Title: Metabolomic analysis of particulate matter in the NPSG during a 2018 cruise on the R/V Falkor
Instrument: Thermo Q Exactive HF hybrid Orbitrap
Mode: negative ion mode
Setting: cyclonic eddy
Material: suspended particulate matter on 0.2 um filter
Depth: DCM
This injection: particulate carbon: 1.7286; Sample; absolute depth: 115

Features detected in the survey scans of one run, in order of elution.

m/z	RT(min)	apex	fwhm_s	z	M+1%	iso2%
179.057	18.49	1.7e5	7	-	-	-
110.043	18.49	1.7e5	14	-	-	-
156.056	18.49	1.6e5	14	-	-	-
67.029	18.49	1.6e5	9	-	-	-
174.067	18.49	1.5e5	32	-	-	-
151.062	18.49	1.3e5	5	-	-	-
174.078	18.49	1.1e5	7	-	-	-
165.077	18.49	9.7e4	8	-	-	-
66.009	18.51	6.3e5	5	-	-	-
94.004	18.51	1.8e5	13	-	-	-
104.024	18.51	1.7e5	10	-	-	-
113.035	18.51	1.7e5	19	-	-	-
138.030	18.51	1.7e5	25	-	-	-
139.050	18.51	1.6e5	39	-	-	-
61.027	18.52	2.7e5	23	-	-	-
249.970	18.52	1.1e5	13	-	-	-
171.138	18.52	8.1e4	6	-	-	-
61.002	18.54	3.9e5	7	-	-	-
215.093	18.54	1.2e5	15	-	-	-
140.046	18.57	2.6e5	11	-	-	-
100.003	18.57	9.2e4	14	-	-	-
214.933	18.60	9.4e4	6	-	-	-
133.059	18.60	8.6e4	5	-	-	-
96.976	18.60	8.0e4	13	-	-	-
160.062	18.62	1.3e5	4	-	-	-
120.019	18.62	1.2e5	16	-	-	-
193.072	18.62	9.9e4	11	-	-	-
95.979	18.62	9.1e4	7	-	-	-
227.339	18.63	1.9e5	36	-	-	-
213.073	18.63	1.2e5	14	-	-	-
143.070	18.66	1.1e5	12	-	-	-
60.870	18.68	5.5e5	12	-	-	-
60.967	18.68	4.7e5	15	-	-	-
69.008	18.68	2.5e5	15	-	-	-
127.050	18.68	1.8e5	18	-	-	-
191.057	18.68	1.7e5	13	-	-	-
84.019	18.68	1.4e5	14	-	-	-
84.008	18.68	1.4e5	13	-	-	-
154.061	18.68	1.3e5	8	-	-	-
98.035	18.68	1.2e5	16	-	-	-
128.034	18.68	1.1e5	14	-	-	-
135.030	18.68	7.6e4	6	-	-	-
164.082	18.69	1.2e5	8	-	-	-
248.922	18.69	1.1e5	15	-	-	-
191.093	18.71	1.1e5	11	-	-	-
141.965	18.71	7.6e4	11	-	-	-
138.019	18.71	7.1e4	7	-	-	-
60.869	18.72	5.9e5	5	-	-	-
87.019	18.72	1.1e5	10	-	-	-
129.018	18.72	8.5e4	6	-	-	-
125.899	18.72	8.3e4	28	-	-	-
158.007	18.72	7.9e4	6	-	-	-
60.974	18.76	1.7e5	14	-	-	-
129.091	18.76	1.4e5	11	-	-	-
178.062	18.76	1.2e5	7	-	-	-
67.029	18.76	1.1e5	11	-	-	-
188.954	18.76	1.1e5	9	-	-	-
147.030	18.77	1.0e5	9	-	-	-
105.959	18.80	1.2e5	14	-	-	-
184.062	18.80	1.1e5	7	-	-	-
60.967	18.82	2.5e5	7	-	-	-
61.010	18.83	1.6e5	33	-	-	-
157.015	18.85	1.1e5	13	-	-	-
258.921	18.85	9.0e4	10	-	-	-
289.130	18.86	9.0e4	16	-	-	-
213.073	18.91	1.1e5	13	-	-	-
227.342	18.93	1.7e5	39	-	-	-
138.913	18.94	1.2e5	22	-	-	-
133.059	18.94	1.2e5	28	-	-	-
135.055	18.96	9.3e4	7	-	-	-
60.870	18.99	6.5e5	16	-	-	-
210.078	18.99	1.2e5	7	-	-	-
138.019	18.99	8.2e4	9	-	-	-
61.017	19.00	2.4e5	6	-	-	-
60.974	19.00	1.4e5	6	-	-	-
256.911	19.00	1.4e5	33	-	-	-
61.005	19.00	1.3e5	7	-	-	-
304.921	19.00	1.1e5	15	-	-	-
248.922	19.05	1.3e5	19	-	-	-
130.040	19.06	5.6e5	5	-	-	-
90.009	19.06	3.6e5	12	-	-	-
89.013	19.06	2.3e5	8	-	-	-
191.057	19.06	2.1e5	7	-	-	-
178.062	19.06	1.9e5	11	-	-	-
94.029	19.06	1.6e5	7	-	-	-
174.067	19.06	1.6e5	12	-	-	-
228.089	19.06	1.5e5	9	-	-	-
120.019	19.06	1.5e5	21	-	-	-
158.046	19.06	1.4e5	7	-	-	-
225.089	19.06	1.2e5	8	-	-	-
183.067	19.06	1.2e5	9	-	-	-
174.078	19.06	1.0e5	13	-	-	-
188.057	19.06	9.9e4	14	-	-	-
108.019	19.08	5.7e5	6	-	-	-
175.062	19.08	5.4e5	5	-	-	-
124.051	19.08	4.9e5	4	-	-	-
107.043	19.08	4.8e5	7	-	-	-
93.008	19.08	4.2e5	5	-	-	-
99.019	19.08	4.2e5	4	-	-	-
152.046	19.08	3.5e5	5	-	-	-
161.046	19.08	3.4e5	5	-	-	-
137.035	19.08	3.2e5	18	-	-	-
69.008	19.08	2.8e5	3	-	-	-
113.035	19.08	2.8e5	5	-	-	-
202.073	19.08	2.7e5	13	-	-	-
123.019	19.08	2.6e5	11	-	-	-
138.030	19.08	2.6e5	7	-	-	-
190.073	19.08	2.6e5	10	-	-	-
146.072	19.08	2.5e5	6	-	-	-
179.057	19.08	2.4e5	7	-	-	-
96.056	19.08	2.2e5	15	-	-	-
96.008	19.08	2.1e5	9	-	-	-
76.987	19.08	1.9e5	8	-	-	-
203.093	19.08	1.8e5	20	-	-	-
98.035	19.08	1.7e5	11	-	-	-
151.050	19.08	1.7e5	14	-	-	-
139.050	19.08	1.6e5	19	-	-	-
135.019	19.08	1.6e5	10	-	-	-
110.024	19.08	1.5e5	28	-	-	-
117.019	19.08	1.2e5	9	-	-	-
61.004	19.10	1.4e5	13	-	-	-
94.963	19.10	1.1e5	20	-	-	-
61.027	19.11	2.8e5	21	-	-	-
89.023	19.11	1.4e5	10	-	-	-
280.906	19.11	1.1e5	41	-	-	-
259.119	19.11	1.0e5	20	-	-	-
277.130	19.14	1.4e5	43	-	-	-
101.023	19.14	1.3e5	58	-	-	-
116.933	19.14	1.0e5	4	-	-	-
243.124	19.14	8.8e4	7	-	-	-
116.959	19.16	1.0e5	20	-	-	-
95.979	19.16	9.7e4	29	-	-	-
60.978	19.17	1.2e5	8	-	-	-
87.019	19.17	1.1e5	24	-	-	-
105.959	19.17	9.6e4	16	-	-	-
176.046	19.19	1.0e5	10	-	-	-
339.905	19.20	1.7e5	23	-	-	-
64.000	19.20	1.3e5	7	-	-	-
60.870	19.22	5.2e5	5	-	-	-
238.949	19.22	2.0e5	78	-	-	-
156.056	19.22	1.3e5	7	-	-	-
85.028	19.22	1.3e5	29	-	-	-
188.954	19.22	1.2e5	22	-	-	-
304.921	19.24	9.2e4	8	-	-	-
61.009	19.27	1.7e5	10	-	-	-
89.013	19.27	1.7e5	10	-	-	-
185.082	19.27	1.7e5	71	-	-	-
110.043	19.27	1.2e5	10	-	-	-
135.030	19.27	1.1e5	10	-	-	-
108.039	19.28	8.4e4	4	-	-	-
174.078	19.28	8.1e4	5	-	-	-
60.869	19.30	4.9e5	7	-	-	-
60.974	19.30	2.0e5	21	-	-	-
127.039	19.30	1.4e5	20	-	-	-
339.905	19.33	1.2e5	14	-	-	-
171.138	19.33	7.7e4	15	-	-	-
61.002	19.37	5.6e5	18	-	-	-
165.078	19.39	1.5e5	9	-	-	-
143.070	19.39	1.2e5	6	-	-	-
292.906	19.39	1.2e5	10	-	-	-
280.906	19.39	1.1e5	8	-	-	-
289.130	19.39	1.1e5	16	-	-	-
214.934	19.39	1.0e5	6	-	-	-
128.034	19.39	9.4e4	10	-	-	-
87.019	19.39	8.6e4	6	-	-	-
66.009	19.41	6.5e5	9	-	-	-
82.040	19.41	5.4e5	14	-	-	-
61.027	19.41	2.8e5	35	-	-	-
93.033	19.41	2.6e5	79	-	-	-
69.008	19.41	2.5e5	27	-	-	-
108.056	19.41	1.7e5	19	-	-	-
104.024	19.41	1.6e5	8	-	-	-
84.008	19.41	1.5e5	21	-	-	-
200.094	19.41	1.2e5	7	-	-	-
105.959	19.41	1.1e5	12	-	-	-
277.130	19.41	1.0e5	15	-	-	-
196.062	19.41	7.5e4	8	-	-	-
98.966	19.42	1.2e5	15	-	-	-
259.119	19.42	1.1e5	13	-	-	-
451.852	19.42	9.8e4	7	-	-	-
94.913	19.44	2.1e5	42	-	-	-
60.870	19.45	4.5e5	9	-	-	-
141.965	19.45	2.9e5	26	-	-	-
158.046	19.45	1.2e5	6	-	-	-
249.970	19.45	1.0e5	10	-	-	-
60.980	19.47	1.8e5	11	-	-	-
365.885	19.47	1.3e5	8	-	-	-
67.029	19.48	1.7e5	8	-	-	-
164.082	19.48	1.5e5	10	-	-	-
219.088	19.48	1.2e5	13	-	-	-
159.030	19.48	7.2e4	6	-	-	-
175.062	19.50	5.3e5	9	-	-	-
150.066	19.50	5.3e5	10	-	-	-
107.043	19.50	4.2e5	12	-	-	-
133.051	19.50	4.1e5	16	-	-	-
187.062	19.50	3.3e5	25	-	-	-
164.046	19.50	2.9e5	16	-	-	-
120.019	19.50	2.1e5	19	-	-	-
134.071	19.50	1.9e5	22	-	-	-
225.089	19.50	1.8e5	9	-	-	-
